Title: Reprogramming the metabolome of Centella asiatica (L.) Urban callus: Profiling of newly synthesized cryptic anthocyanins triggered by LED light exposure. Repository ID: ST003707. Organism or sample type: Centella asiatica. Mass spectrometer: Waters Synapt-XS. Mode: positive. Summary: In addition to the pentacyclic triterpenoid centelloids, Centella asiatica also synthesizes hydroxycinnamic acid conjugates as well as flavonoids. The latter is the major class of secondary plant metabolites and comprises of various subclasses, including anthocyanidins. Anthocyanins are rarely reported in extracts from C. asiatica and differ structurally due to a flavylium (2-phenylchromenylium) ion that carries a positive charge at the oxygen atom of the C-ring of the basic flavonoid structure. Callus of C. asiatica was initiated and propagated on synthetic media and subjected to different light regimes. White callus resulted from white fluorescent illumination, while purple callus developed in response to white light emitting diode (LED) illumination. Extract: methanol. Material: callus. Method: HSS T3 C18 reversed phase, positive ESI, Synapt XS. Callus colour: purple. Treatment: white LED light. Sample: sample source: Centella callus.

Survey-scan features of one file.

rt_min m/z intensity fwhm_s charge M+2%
9.17 525.340 2.0e2 2 - -
9.18 199.201 1.8e2 2 - -
9.19 451.164 2.4e2 2 - -
9.19 229.161 1.9e2 6 - -
9.19 413.181 2.0e2 2 - -
9.20 417.177 2.8e2 2 - -
9.20 413.175 2.6e2 2 - -
9.20 199.196 2.0e2 7 - -
9.20 412.214 1.8e2 3 - -
9.21 280.122 3.6e2 13 - -
9.21 517.269 1.8e2 2 - -
9.21 402.179 2.5e2 3 - -
9.21 438.239 2.3e2 3 1 -
9.21 191.010 2.2e2 6 - -
9.22 171.162 4.8e2 4 - -
9.22 158.975 2.5e2 37 - -
9.22 454.276 2.7e2 3 - -
9.22 438.251 2.4e2 3 - -
9.23 200.003 2.7e2 2 - -
9.24 279.181 2.0e2 3 - -
9.24 736.224 4.0e2 3 - -
9.24 249.614 2.5e2 2 - -
9.24 417.218 2.0e2 1 - -
9.24 533.236 1.9e2 2 2 -
9.24 451.259 1.8e2 3 - -
9.25 301.155 4.9e2 3 - -
9.25 695.322 4.5e2 3 1 21
9.25 356.153 3.8e2 3 2 -
9.25 726.274 2.4e2 1 1 -
9.25 517.261 1.9e2 1 - -
9.25 427.193 1.8e2 3 - -
9.25 585.254 4.7e2 1 - -
9.25 585.239 3.8e2 2 - -
9.25 736.235 3.7e2 2 - -
9.25 567.244 3.5e2 1 - -
9.25 692.332 3.5e2 2 2 -
9.25 357.114 3.3e2 2 - -
9.25 400.197 2.9e2 2 - -
9.25 194.137 2.1e2 6 - -
9.25 213.059 3.7e2 3 - -
9.25 692.317 2.8e2 3 2 -
9.25 696.348 2.7e2 1 - -
9.25 431.126 2.3e2 3 - -
9.25 673.354 1.8e2 2 - -
9.26 736.205 3.7e2 2 1 -
9.26 415.193 3.6e2 5 - -
9.26 320.168 3.1e2 2 - -
9.26 603.180 2.3e2 1 - -
9.26 229.099 4.6e2 3 - -
9.26 454.238 4.5e2 3 1 -
9.26 423.129 2.5e2 3 - -
9.26 443.115 2.2e2 2 - -
9.26 398.244 2.2e2 4 - -
9.27 398.231 2.0e2 2 - -
9.27 249.618 1.8e2 2 - -
9.27 339.113 1.8e2 3 - -
9.27 475.233 1.8e2 2 - -
9.28 389.215 4.2e2 3 - -
9.28 460.214 2.0e2 2 - -
9.28 407.228 4.6e2 2 1 -
9.29 445.189 2.7e2 3 - -
9.29 467.159 2.4e2 3 - -
9.29 465.184 2.7e2 3 - -
9.29 191.011 1.9e2 3 - -
9.29 286.186 4.3e2 2 - -
9.29 445.178 2.8e2 2 1 -
9.29 197.098 2.4e2 2 - -
9.29 431.156 2.2e2 2 - -
9.29 158.974 2.0e2 5 - -
9.30 355.206 2.4e2 2 - -
9.30 388.197 2.3e2 3 - -
9.30 462.199 2.2e2 3 - -
9.31 447.227 2.2e2 3 - -
9.32 200.007 2.9e2 10 - -
9.33 199.199 2.2e2 4 - -
9.33 571.137 2.2e2 2 - -
9.33 459.224 5.5e2 3 - -
9.33 519.195 2.9e2 5 - -
9.33 551.201 2.1e2 1 - -
9.33 163.090 3.2e2 4 - -
9.33 437.260 2.2e2 2 - -
9.34 437.240 4.2e2 2 - -
9.34 174.143 2.8e2 5 - -
9.34 459.230 5.7e2 3 - -
9.34 239.110 4.7e2 3 - -
9.34 217.127 4.3e2 3 - -
9.35 369.130 5.0e2 2 - -
9.35 502.274 2.5e2 2 - -
9.35 200.005 3.2e2 3 - -
9.35 158.977 2.0e2 3 - -
9.36 415.198 3.3e2 3 - -
9.36 199.196 1.9e2 6 - -
9.36 163.091 1.9e2 2 - -
9.38 490.238 2.5e2 2 - -
9.38 467.140 3.8e2 3 - -
9.38 550.205 3.3e2 2 - -
9.38 427.201 2.8e2 2 - -
9.38 879.341 1.8e2 2 - -
9.39 319.167 5.6e2 2 - -
9.39 490.229 2.8e2 3 - -
9.39 564.411 2.4e2 2 - -
9.39 879.318 2.0e2 3 1 -
9.39 194.134 2.8e2 12 - -
9.39 564.402 2.6e2 2 - -
9.39 375.136 2.2e2 2 - -
9.40 249.081 3.7e2 3 - -
9.40 290.109 3.4e2 2 - -
9.40 290.114 3.8e2 3 - -
9.40 479.141 2.2e2 3 - -
9.40 459.227 2.1e2 2 - -
9.40 320.169 2.0e2 2 - -
9.40 427.189 1.9e2 3 - -
9.40 187.143 3.7e2 14 - -
9.40 342.136 1.9e2 3 - -
9.41 229.098 3.6e2 3 - -
9.41 526.189 2.0e2 2 - -
9.43 497.166 2.1e2 3 - -
9.43 939.356 3.4e2 2 1 -
9.43 939.380 2.7e2 1 - -
9.43 284.163 1.8e2 2 - -
9.44 520.248 2.5e2 3 - -
9.44 459.231 1.9e2 2 - -
9.45 497.146 3.0e2 2 - -
9.45 459.206 2.4e2 2 - -
9.45 158.974 2.0e2 4 - -
9.46 541.319 2.9e2 3 - -
9.46 245.160 2.3e2 2 - -
9.47 293.235 3.0e2 5 - -
9.47 617.326 3.0e2 3 1 -
9.47 293.240 2.8e2 4 - -
9.47 191.011 2.1e2 14 - -
9.48 617.334 2.4e2 6 1 -
9.48 457.206 1.9e2 2 - -
9.48 501.187 1.8e2 7 - -
9.48 231.070 3.6e2 3 - -
9.48 541.310 2.4e2 5 - -
9.48 229.165 2.3e2 3 - -
9.48 249.086 1.9e2 1 - -
9.48 409.119 3.4e2 2 - -
9.48 174.144 2.5e2 18 - -
9.48 409.139 2.3e2 2 - -
9.49 358.188 5.8e2 2 - -
9.49 194.135 2.4e2 6 - -
9.49 501.177 2.1e2 3 - -
9.50 315.166 3.2e2 2 - -
9.50 200.005 3.2e2 10 - -
9.50 345.189 3.1e2 1 - -
9.50 560.245 2.5e2 1 - -
9.50 280.124 2.9e2 1 - -
9.50 398.238 2.2e2 3 - -
9.50 401.222 1.9e2 1 - -
9.51 459.222 3.0e2 5 - -
9.51 363.199 2.8e2 1 - -
9.51 431.201 2.1e2 2 - -
9.51 454.270 3.3e2 1 - -
9.51 561.236 1.8e2 2 - -
9.51 729.292 2.0e2 3 - -
9.52 387.145 3.0e2 3 1 -
9.52 560.225 4.5e2 3 - -
9.53 531.196 3.4e2 3 - -
9.53 733.256 2.4e2 3 1 -
9.53 429.213 5.6e2 3 - -
9.53 369.132 5.5e2 3 - -
9.53 365.212 3.4e2 2 - -
9.53 424.264 2.0e2 2 - -
9.53 407.232 2.8e2 3 - -
9.53 351.116 2.5e2 2 - -
9.53 733.271 2.2e2 2 1 -
9.54 224.149 3.9e2 52 - -
9.54 194.140 2.6e2 1 - -
9.55 199.199 2.3e2 12 - -
9.56 519.196 2.4e2 3 - -
9.56 454.266 2.1e2 3 - -
9.56 459.227 1.8e2 3 - -
9.56 519.204 2.3e2 3 1 -
9.56 1205.384 2.1e2 2 1 -
9.57 437.260 5.2e2 6 - -
9.57 423.127 5.0e2 2 - -
9.57 181.066 4.7e2 3 - -
9.57 625.163 3.7e2 3 - -
9.57 621.213 2.7e2 3 1 -
9.57 439.256 2.5e2 3 - -
9.57 441.144 3.4e2 2 1 -
9.58 621.235 2.0e2 2 - -
9.58 401.214 3.3e2 5 - -
9.58 617.346 2.2e2 2 - -
9.58 625.177 3.9e2 3 - -
9.58 293.237 3.3e2 5 - -
9.58 427.190 1.8e2 3 - -
9.59 541.309 2.3e2 3 - -
9.59 383.209 2.1e2 1 - -
9.59 427.203 1.8e2 3 - -
9.60 354.316 3.5e2 24 - -
9.60 429.215 2.8e2 4 - -
9.60 617.330 2.3e2 6 - -
9.60 464.166 2.1e2 2 - -
9.60 608.427 1.9e2 1 - -
9.61 541.302 1.8e2 5 - -
9.61 457.189 4.0e2 7 - -
9.61 293.234 3.4e2 2 - -
9.62 383.202 3.9e2 2 - -
9.62 519.189 3.1e2 2 1 -
9.62 383.216 2.2e2 2 - -
9.62 194.137 2.2e2 2 - -
9.62 480.292 1.9e2 3 - -
9.62 231.070 2.5e2 2 - -
9.62 519.206 2.4e2 2 - -
9.62 401.223 2.1e2 2 - -
9.62 365.188 2.0e2 2 - -
9.62 231.074 2.6e2 2 - -
9.62 249.082 2.4e2 2 - -
9.63 279.181 1.9e2 2 - -
9.64 174.146 2.4e2 3 - -
9.64 200.006 4.0e2 5 - -
9.64 187.143 3.4e2 9 - -
9.64 729.307 2.1e2 3 - -
9.65 415.195 3.0e2 2 - -
9.65 511.267 2.1e2 2 - -
9.66 194.133 2.4e2 3 - -
9.67 171.164 4.1e2 49 - -
9.67 649.284 1.9e2 1 - -
9.68 431.268 2.3e2 2 - -
9.68 571.180 1.8e2 5 1 -
9.69 354.319 3.7e2 3 - -
9.69 194.136 2.6e2 7 - -
9.69 571.192 2.2e2 2 - -
9.69 351.112 2.0e2 3 - -
9.70 345.184 2.6e2 5 - -
9.70 351.119 2.1e2 5 - -
9.70 549.209 3.0e2 3 1 -
9.70 229.165 2.0e2 1 - -
9.70 231.071 1.8e2 3 - -
9.70 571.202 2.3e2 3 - -
9.71 369.132 5.7e2 3 1 -
9.71 398.240 3.7e2 3 - -
9.71 531.200 4.1e2 6 1 -
9.72 401.216 2.7e2 2 - -
9.72 457.208 2.5e2 2 - -
9.72 489.177 2.0e2 2 - -
9.72 199.197 1.8e2 4 - -
9.72 200.010 2.1e2 2 - -
9.72 229.171 1.9e2 2 - -
9.73 490.201 3.4e2 2 - -
9.74 251.208 3.4e2 3 - -
9.74 459.226 1.9e2 2 - -
9.74 279.181 2.0e2 4 - -
9.75 354.317 3.2e2 7 1 -
9.76 229.158 2.6e2 2 - -
9.76 174.143 2.2e2 16 - -
9.76 200.007 3.1e2 7 - -
9.77 374.209 2.3e2 2 - -
9.78 403.195 4.8e2 3 1 -
9.78 398.239 1.8e2 2 - -
9.79 345.188 2.3e2 3 - -
9.79 431.231 2.7e2 2 - -
9.79 231.071 2.0e2 3 - -
9.79 224.149 3.9e2 52 - -
9.80 426.272 2.7e2 3 1 -
9.80 251.205 2.2e2 2 - -
9.80 231.071 2.0e2 3 - -
9.80 531.194 5.2e2 4 - -
9.80 369.128 4.2e2 2 - -
9.80 191.011 1.8e2 2 - -
9.80 431.222 3.4e2 3 - -
9.81 369.132 3.6e2 3 - -
9.81 279.183 2.9e2 3 - -
9.81 342.137 2.6e2 3 - -
9.81 391.230 2.1e2 3 - -
9.81 285.207 1.8e2 2 - -
9.81 194.133 1.9e2 2 - -
9.82 452.292 3.6e2 2 - -
9.82 401.175 2.2e2 2 - -
9.82 532.193 2.2e2 4 - -
9.83 503.266 2.1e2 1 - -
9.84 429.212 4.9e2 2 - -
9.85 359.146 2.8e2 2 - -
9.85 443.324 1.9e2 3 - -
9.85 465.314 1.8e2 2 - -
9.86 441.206 3.0e2 3 - -
9.86 295.119 3.9e2 2 - -
9.86 313.132 2.3e2 2 - -
9.86 293.232 2.1e2 3 - -
9.87 457.208 2.2e2 4 - -
9.87 194.135 2.1e2 6 - -
9.87 295.131 3.4e2 2 - -
9.87 457.193 2.6e2 3 - -
9.89 158.974 2.4e2 7 - -
9.89 441.214 2.2e2 3 - -
9.89 436.250 2.1e2 3 - -
9.90 465.313 1.9e2 2 - -
9.91 447.260 3.5e2 3 - -
9.91 354.321 3.4e2 3 - -
9.91 426.290 2.8e2 2 - -
9.91 443.227 5.0e2 2 1 -
9.91 501.228 2.8e2 3 - -
9.92 501.241 3.6e2 3 - -
9.92 438.269 2.5e2 2 1 -
9.92 689.262 1.9e2 2 1 -
9.92 185.131 1.9e2 3 - -
9.93 389.216 2.5e2 2 - -
9.93 631.254 1.8e2 3 - -
9.94 200.006 3.2e2 8 - -
9.94 395.131 2.2e2 2 - -
9.95 280.120 3.1e2 3 - -
9.95 359.275 1.8e2 2 - -
9.96 531.192 3.3e2 3 - -
9.97 285.229 2.8e2 3 - -
9.98 303.243 2.0e2 3 - -
9.98 488.298 1.9e2 1 - -
9.98 267.218 2.3e2 3 - -
9.98 170.111 1.8e2 3 - -
9.99 229.162 2.1e2 10 - -
9.99 488.308 1.8e2 3 - -
9.99 465.313 4.8e2 2 - -
9.99 354.315 3.6e2 16 - -
9.99 343.147 3.4e2 3 - -
9.99 174.142 2.2e2 3 - -
9.99 417.222 1.8e2 2 - -
10.00 344.198 2.6e2 3 - -
10.00 532.198 3.2e2 3 - -
10.00 390.188 2.5e2 2 - -
10.00 350.163 1.8e2 3 - -
10.01 553.179 2.2e2 3 - -
10.01 279.183 1.8e2 5 - -
10.01 199.198 2.1e2 15 - -
10.01 504.388 1.9e2 2 - -
10.01 443.239 2.6e2 3 - -
10.01 487.203 2.5e2 1 - -
10.01 389.160 2.4e2 1 - -
10.01 445.213 2.2e2 4 - -
10.02 344.205 1.9e2 3 - -
10.02 389.155 2.6e2 2 - -
10.02 343.200 1.9e2 3 - -
10.03 436.259 4.0e2 4 1 -
10.03 200.007 2.8e2 4 - -
10.03 423.132 1.8e2 2 - -
10.04 280.121 3.9e2 11 - -
10.04 194.134 2.8e2 14 - -
10.04 158.112 1.8e2 1 - -
10.05 339.138 3.2e2 2 - -
10.05 329.182 2.1e2 2 - -
10.06 339.133 3.8e2 2 - -
10.06 177.070 3.3e2 2 - -
10.06 465.315 2.8e2 5 - -
10.06 387.143 2.6e2 2 - -
10.06 195.082 2.4e2 2 - -
10.06 509.333 1.9e2 2 - -
10.06 487.356 1.9e2 2 1 -
10.06 555.198 3.9e2 3 1 -
10.07 509.341 2.9e2 4 1 -
10.09 158.111 2.2e2 4 - -
10.09 557.323 4.5e2 1 - -
10.09 354.321 3.0e2 4 - -
10.09 200.010 2.1e2 3 - -
10.09 551.319 1.8e2 2 - -
10.11 436.263 1.9e2 3 - -
10.11 415.190 4.0e2 3 1 -
10.11 487.297 3.1e2 2 - -
10.11 415.198 4.4e2 3 - -
10.12 207.143 1.9e2 3 - -
10.12 229.160 1.9e2 2 - -
10.12 481.160 2.4e2 3 - -
10.13 191.011 1.9e2 2 - -
10.13 354.310 2.9e2 3 - -
10.13 200.003 2.2e2 2 - -
10.13 481.147 2.0e2 2 - -
10.14 359.267 2.1e2 6 - -
10.14 443.231 1.8e2 3 - -
10.15 187.142 2.8e2 4 - -
10.16 587.229 5.7e2 3 - -
10.16 622.266 2.0e2 3 1 -
10.17 465.306 2.6e2 2 - -
10.17 199.196 2.0e2 5 - -
10.17 187.144 3.7e2 11 - -
10.17 588.232 2.5e2 2 - -
10.17 465.312 2.7e2 2 - -
10.18 194.138 2.2e2 3 - -
10.18 574.327 2.3e2 2 - -
10.18 229.162 1.8e2 4 - -
10.19 574.307 2.2e2 3 1 -
10.19 436.256 4.4e2 2 1 -
10.20 401.220 2.2e2 2 - -
10.20 158.111 2.1e2 3 - -
10.21 359.276 2.1e2 3 - -
10.21 380.229 1.8e2 1 - -
10.23 1255.338 1.9e2 1 - -
10.24 635.236 3.7e2 2 - -
10.24 354.318 3.5e2 6 - -
10.24 359.271 2.8e2 2 - -
10.24 531.386 2.5e2 3 - -
10.24 1255.406 2.7e2 3 1 -
10.24 423.129 2.6e2 3 - -
10.24 640.185 2.1e2 2 1 -
10.24 618.197 3.8e2 3 - -
10.24 548.412 2.3e2 3 - -
10.24 1233.429 2.2e2 2 1 50
10.24 1256.391 2.0e2 3 - -
10.25 163.054 4.6e2 3 - -
10.25 1233.395 2.4e2 2 1 19
10.25 1255.365 2.4e2 3 1 40
